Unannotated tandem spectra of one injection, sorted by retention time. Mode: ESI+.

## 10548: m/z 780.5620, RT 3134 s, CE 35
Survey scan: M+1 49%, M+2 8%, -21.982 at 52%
strong (>30%): 500.3391 502.4258 721.6248
medium (5-30%): 327.1142 491.3697 518.5252 524.3912 527.5996 548.1956 582.2908 618.6592 682.5184 698.3411 744.6222

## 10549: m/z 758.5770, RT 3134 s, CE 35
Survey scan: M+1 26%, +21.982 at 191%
strong (>30%): 478.3729 496.5645 502.3986 508.8895 617.5261 666.6431 740.3109
medium (5-30%): 263.1217 453.3171 476.9371 479.3742 483.4858 547.3633 613.7150

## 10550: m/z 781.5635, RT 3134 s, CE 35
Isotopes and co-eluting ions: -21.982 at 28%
strong (>30%): 309.3523 500.4047 502.3828 503.2518 518.3733 520.3766 521.3604 572.3034 591.5202 683.6130 722.5640 762.7446
medium (5-30%): 444.0955 729.4423

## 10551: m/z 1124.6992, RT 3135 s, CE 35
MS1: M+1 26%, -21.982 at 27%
strong (>30%): 1066.6028
medium (5-30%): 995.5688 1065.7305 1105.8933 1106.6155
weak (<5%): 864.4755 1038.6409 1067.5557 1096.6431

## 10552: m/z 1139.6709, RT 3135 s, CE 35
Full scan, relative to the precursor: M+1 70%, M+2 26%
strong (>30%): 1081.5953 1121.5896
weak (<5%): 1010.5369 1053.5868 1082.6407 1111.5199

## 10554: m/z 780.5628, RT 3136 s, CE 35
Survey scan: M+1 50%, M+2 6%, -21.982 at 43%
strong (>30%): 443.2874 500.2361 502.3908 518.3636 520.3793 694.8069 721.4853
medium (5-30%): 310.2984 349.3988 498.3853 548.3709 618.4842 722.5956 727.8780

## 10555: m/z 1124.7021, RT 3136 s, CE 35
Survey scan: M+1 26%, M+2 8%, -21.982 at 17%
strong (>30%): 1066.5715
medium (5-30%): 995.5608 1065.5582 1105.7784 1106.6458
weak (<5%): 994.5134 1038.6633 1067.5834 1096.7224

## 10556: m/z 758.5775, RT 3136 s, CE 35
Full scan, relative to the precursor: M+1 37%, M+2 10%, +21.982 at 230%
strong (>30%): 478.3803 496.2747 502.2836 617.7549 740.8461
medium (5-30%): 428.8421 455.2098 537.4238 573.6374 712.4822 714.6827 735.5483 736.3159 745.1462

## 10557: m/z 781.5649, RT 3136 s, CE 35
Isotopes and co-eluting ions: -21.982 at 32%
strong (>30%): 347.0421 425.2197 501.4082 502.3629 503.3836 519.2773 520.6650 548.7057 572.2142 701.5588 721.8258 722.4551 736.6844 763.0261

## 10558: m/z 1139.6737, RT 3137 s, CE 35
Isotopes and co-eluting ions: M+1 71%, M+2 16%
strong (>30%): 1081.4934 1121.5759
weak (<5%): 1010.4712 1053.5118 1082.7261 1111.5541

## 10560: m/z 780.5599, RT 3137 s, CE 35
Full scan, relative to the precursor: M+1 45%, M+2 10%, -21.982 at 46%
strong (>30%): 500.4068 502.5317 518.3865 520.3622 721.2796
medium (5-30%): 283.1894 359.4249 472.9764 508.4500 572.1461 597.7177 630.0753 682.7213 697.4073

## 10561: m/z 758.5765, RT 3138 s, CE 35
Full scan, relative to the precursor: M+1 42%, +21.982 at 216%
strong (>30%): 478.4009 496.4178 502.4187 617.5076 733.1045
medium (5-30%): 281.2980 424.0640 456.0933 561.6078 582.5143 614.0392 716.2040 734.2954 735.2875

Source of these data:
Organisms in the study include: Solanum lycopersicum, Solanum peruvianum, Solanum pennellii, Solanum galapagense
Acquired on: LTQ-FT (Thermo Fisher Scientific)
This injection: tissue: fruit; organism: Solanum lycopersicum; cultivar: Micro-Tom
Study: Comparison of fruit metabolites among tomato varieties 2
